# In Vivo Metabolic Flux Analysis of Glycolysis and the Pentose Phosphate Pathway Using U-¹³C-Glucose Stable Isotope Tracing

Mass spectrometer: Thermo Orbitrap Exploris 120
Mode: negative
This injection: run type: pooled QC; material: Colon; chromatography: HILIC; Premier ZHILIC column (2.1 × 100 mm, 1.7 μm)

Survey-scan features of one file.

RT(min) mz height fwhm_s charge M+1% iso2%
0.97 168.9894 4.9e5 2 - - -
0.98 369.2282 1.0e6 14 - - -
0.98 80.9652 5.1e5 2 - - -
0.98 293.0547 3.8e5 3 1 10 31
0.98 212.0201 3.3e5 3 1 8 -
0.98 95.0251 2.2e5 2 - - -
0.99 257.0779 9.6e5 4 1 13 -
0.99 212.0023 1.9e6 2 1 8 5
1.00 254.0129 4.1e5 2 1 8 -
1.00 243.1714 2.7e5 4 - - -
1.00 119.9761 2.7e5 11 - - -
1.00 254.9485 2.0e5 11 - - -
1.00 597.3048 5.1e5 27 1 32 -
1.00 600.3235 4.0e5 31 1 25 -
1.00 595.2890 3.6e5 28 1 33 -
1.01 154.9474 7.7e5 13 - - -
1.01 196.9943 3.2e5 11 - - -
1.02 599.3203 1.3e6 38 - - -
1.02 619.2889 8.9e5 29 1 35 -
1.02 172.9579 5.5e5 12 - - -
1.02 232.9247 3.5e5 4 - - -
1.02 621.3054 3.1e5 36 - - -
1.02 159.0299 2.3e5 3 - - -
1.02 236.9923 5.4e5 9 1 14 17
1.03 571.2889 6.0e5 28 1 29 6
1.03 168.9894 4.9e5 5 - - -
1.03 162.0772 3.3e5 3 - - -
1.05 85.0043 4.2e5 38 - - -
1.05 129.0194 3.8e5 3 1 6 -
1.05 149.9867 2.1e5 3 - - -
1.06 233.0125 4.4e5 3 1 8 6
1.06 333.1127 3.2e5 8 1 16 -
1.06 370.2316 2.3e5 13 - - -
1.07 134.0472 1.2e6 1 - - -
1.07 146.9660 4.1e5 6 - - -
1.08 184.0696 4.1e5 2 1 6 -
1.08 87.0087 6.5e5 3 1 5 -
1.08 139.0765 3.6e5 4 1 9 -
1.09 134.8947 5.8e5 2 - - -
1.09 115.0401 3.2e5 2 - - -
1.10 175.0183 5.1e5 2 1 8 7
1.10 134.8947 5.2e5 2 - - -
1.11 218.9968 2.7e5 2 - - -
1.11 136.8917 2.1e5 9 - - -
1.11 542.1760 2.4e5 4 1 22 -
1.12 116.9286 1.6e6 5 - - -
1.12 533.1863 7.5e5 3 1 22 -
1.12 348.0800 4.6e5 4 - - -
1.12 227.9972 3.2e5 3 - - -
1.12 78.9189 2.1e5 4 - - -
1.13 674.3770 1.6e6 4 1 37 8
1.13 541.1719 1.1e6 4 - - -
1.13 366.0147 9.0e5 4 - - -
1.13 467.3015 5.7e5 14 - - -
1.13 329.0852 3.6e5 4 - - -
1.13 135.0442 3.5e5 4 - - -
1.13 80.9168 2.5e5 6 - - -
1.13 540.1757 3.1e5 4 - - -
1.13 408.1011 2.7e5 4 1 25 22
1.13 73.0295 3.5e5 3 - - -
1.13 505.2572 3.0e5 9 - - -
1.13 572.2185 2.7e5 14 1 29 -
1.14 141.0170 4.9e5 26 - - -
1.14 489.2834 4.0e5 8 - - -
1.14 194.0128 3.9e5 1 - - -
1.15 112.0517 4.8e5 6 1 6 -
1.16 408.2837 1.8e6 11 - - -
1.16 134.8947 5.8e5 2 - - -
1.16 146.9660 4.1e5 2 - - -
1.17 168.9894 4.9e5 4 - - -
1.17 73.0295 3.1e5 9 1 8 -
1.17 409.2868 2.5e5 12 1 12 -
1.18 503.2683 3.0e5 12 - - -
1.18 201.0255 1.5e6 17 - - -
1.21 134.0472 9.9e5 4 - - -
1.21 84.9512 3.4e5 1 - - -
1.21 194.9058 3.1e5 11 - - -
1.21 82.9541 9.9e5 2 - - -
1.21 154.9474 4.4e5 9 - - -
1.22 146.9660 5.3e5 4 - - -
1.23 146.9660 5.0e5 2 - - -
1.24 147.0299 5.5e5 1 - - -
1.25 85.0043 3.3e5 1 - - -
1.25 168.9893 4.2e5 2 - - -
1.26 147.0299 6.1e5 2 - - -
1.26 80.9168 2.1e5 2 - - -
1.26 133.9918 2.0e5 3 - - -
1.27 152.0353 1.1e6 1 - - -
1.28 140.0353 5.4e5 2 - - -
1.28 407.0558 3.1e5 3 1 32 18
1.28 325.0653 1.2e6 3 1 15 -
1.28 328.0399 3.6e5 4 1 10 -
1.28 344.0137 3.5e5 3 1 14 -
1.28 651.3499 3.1e5 3 1 33 -
1.29 531.0833 6.4e5 2 1 27 13
1.29 177.0339 6.3e5 1 - - -
1.29 547.0573 6.1e5 2 - - -
1.29 85.0043 6.1e5 5 - - -
1.29 244.0598 4.5e5 3 - - -
1.29 78.9189 2.9e5 9 - - -
